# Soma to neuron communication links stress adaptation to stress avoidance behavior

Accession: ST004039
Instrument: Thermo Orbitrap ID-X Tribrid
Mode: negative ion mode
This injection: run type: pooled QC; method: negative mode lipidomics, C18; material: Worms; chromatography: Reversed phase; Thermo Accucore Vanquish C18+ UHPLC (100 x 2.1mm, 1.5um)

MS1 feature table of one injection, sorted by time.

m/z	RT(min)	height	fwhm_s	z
1477.0809	15.46	8.4e4	6	-
1485.1094	15.46	7.5e4	6	-
469.3530	15.46	5.9e4	58	-
357.2642	15.46	5.5e4	30	-
577.3226	15.46	5.2e4	27	-
459.2958	15.46	5.1e4	72	-
551.3070	15.46	4.6e4	20	-
393.2125	15.46	4.5e4	15	-
830.5906	15.49	1.6e5	8	1
612.5566	15.49	1.6e5	8	-
773.6167	15.49	1.6e5	8	-
890.5493	15.49	7.0e4	9	-
719.3137	15.49	6.8e4	23	-
340.2934	15.49	6.2e4	26	-
509.2600	15.49	5.6e4	140	-
258.1061	15.49	5.6e4	26	-
453.2336	15.49	5.1e4	12	-
416.2003	15.49	4.2e4	24	-
838.6167	15.52	1.1e5	8	-
834.5621	15.52	7.3e4	6	-
395.1918	15.52	7.0e4	107	-
529.3014	15.52	4.3e4	18	-
770.5306	15.54	1.2e5	8	-
944.6641	15.54	1.1e5	6	-
755.5782	15.57	2.1e5	14	-
491.2130	15.57	4.5e4	9	-
896.6374	15.59	7.8e4	8	-
898.6531	15.59	7.1e4	8	1
864.5725	15.59	6.9e4	8	-
830.6349	15.59	5.7e4	6	-
842.6246	15.59	5.2e4	6	-
289.0313	15.59	4.5e4	23	-
729.5877	15.62	2.9e5	8	1
818.6273	15.62	1.2e5	8	1
928.6243	15.62	6.6e4	9	-
876.5721	15.62	5.7e4	6	-
875.6467	15.62	4.8e4	8	-
766.5750	15.64	3.9e5	8	1
772.5848	15.64	1.4e5	8	1
675.5196	15.64	1.2e5	9	-
954.6402	15.64	1.2e5	11	1
827.5883	15.64	8.4e4	6	-
754.5738	15.67	4.0e5	15	-
365.2669	15.67	8.5e4	27	-
625.5044	15.69	3.3e5	14	1
297.0470	15.69	1.8e5	6	-
314.0772	15.69	8.1e4	6	-
856.6426	15.69	7.6e4	11	1
756.5800	15.69	5.2e4	12	-
571.4939	15.72	3.7e5	8	1
802.5955	15.72	3.1e5	8	1
800.5795	15.72	2.3e5	6	-
624.5569	15.72	1.8e5	11	1
800.3598	15.72	1.4e5	8	-
716.5090	15.72	1.2e5	6	-
910.6529	15.72	1.1e5	11	-
852.5716	15.72	8.5e4	6	-
699.5201	15.72	6.1e4	9	-
714.3003	15.74	1.9e5	9	1
838.3055	15.74	1.8e5	9	1
656.5840	15.74	1.6e5	6	-
776.5590	15.74	1.3e5	6	-
892.5644	15.74	8.0e4	6	-
932.6367	15.74	7.2e4	8	-
718.5384	15.77	4.0e5	8	1
819.6589	15.77	1.3e5	9	1
830.5898	15.77	7.6e4	6	-
729.5200	15.77	6.3e4	6	-
477.3921	15.77	5.9e4	6	-
778.5749	15.79	6.8e4	6	-
826.5567	15.82	3.9e5	9	1
1490.1159	15.82	2.4e5	6	1
1460.1045	15.82	2.2e5	5	1
630.5229	15.82	1.3e5	11	1
1444.1099	15.82	1.2e5	5	-
416.0215	15.82	7.4e4	58	-
389.2541	15.82	6.0e4	12	-
261.1705	15.82	5.4e4	73	-
796.5462	15.85	1.9e5	8	1
702.5158	15.85	1.4e5	6	-
754.5297	15.85	1.2e5	6	-
1498.1193	15.85	1.1e5	6	-
403.2697	15.85	8.2e4	21	-
455.3373	15.85	5.5e4	32	-
415.3060	15.85	4.9e4	30	-
483.3688	15.85	4.8e4	12	-
257.2120	15.85	4.4e4	23	-
295.1550	15.85	4.2e4	21	-
478.2371	15.85	4.2e4	15	-
834.5622	15.87	2.1e5	8	1
371.2435	15.87	7.6e4	67	-
485.2751	15.87	7.2e4	55	-
531.2442	15.87	5.2e4	38	-
499.2543	15.87	4.9e4	40	-
388.2053	15.87	4.9e4	14	-
253.1807	15.87	4.5e4	32	-
782.5694	15.90	3.6e5	8	-
849.6686	15.90	1.9e5	8	1
954.6399	15.90	1.7e5	8	1
297.1705	15.90	7.4e4	84	-
